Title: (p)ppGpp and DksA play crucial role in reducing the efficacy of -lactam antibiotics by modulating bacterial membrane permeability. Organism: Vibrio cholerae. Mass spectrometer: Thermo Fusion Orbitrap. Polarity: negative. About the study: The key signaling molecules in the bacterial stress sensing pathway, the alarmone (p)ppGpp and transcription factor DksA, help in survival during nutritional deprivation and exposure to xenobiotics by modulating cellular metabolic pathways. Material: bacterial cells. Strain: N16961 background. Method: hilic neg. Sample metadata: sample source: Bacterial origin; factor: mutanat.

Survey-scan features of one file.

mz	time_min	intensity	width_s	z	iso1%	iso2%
108.9018	15.33	4.2e4	17	-	-	-
101.0242	15.33	4.2e4	17	-	-	-
272.9697	15.36	5.4e3	40	-	-	-
129.0192	15.38	5.4e3	221	-	-	-
566.7696	15.38	5.3e3	42	-	-	-
116.9723	15.41	5.8e4	24	-	-	-
140.0352	15.41	4.7e3	100	-	-	-
89.0242	15.44	5.4e4	11	-	-	-
506.8887	15.44	7.3e3	71	-	-	-
648.7909	15.44	4.9e3	42	-	-	-
98.9667	15.47	4.7e4	14	-	-	-
215.0099	15.47	8.3e3	35	-	-	-
164.0208	15.47	4.9e3	82	-	-	-
134.0471	15.50	3.7e4	19	-	-	-
115.0399	15.50	3.6e4	17	-	-	-
220.9960	15.50	5.2e3	52	-	-	-
134.9444	15.53	6.3e3	68	-	-	-
173.0818	15.53	5.0e3	200	-	-	-
84.0089	15.56	1.2e4	98	-	-	-
108.9018	15.59	4.7e4	44	-	-	-
386.8648	15.59	9.3e3	251	-	-	-
127.0763	15.59	6.3e3	18	-	-	-
112.0402	15.59	5.6e3	451	-	-	-
163.0763	15.59	5.1e3	12	-	-	-
132.9818	15.65	1.4e4	387	-	-	-
101.0242	15.74	4.7e4	120	-	-	-
127.0011	15.77	3.6e4	11	-	-	-
134.0471	15.80	3.7e4	19	-	-	-
128.0352	15.80	1.7e4	748	-	-	-
492.8555	15.80	5.4e3	83	-	-	-
75.0086	15.83	3.8e4	66	-	-	-
412.9574	15.85	7.7e3	270	-	-	-
159.9922	15.85	5.8e3	111	-	-	-
312.9269	15.85	5.6e3	409	-	-	-
408.7710	15.85	4.7e3	40	-	-	-
202.9874	15.91	1.4e4	434	-	-	-
280.9274	15.91	6.0e3	200	-	-	-
127.0011	16.00	3.7e4	16	-	-	-
444.8232	16.00	5.9e3	138	-	-	-
158.0821	16.03	5.4e3	429	-	-	-
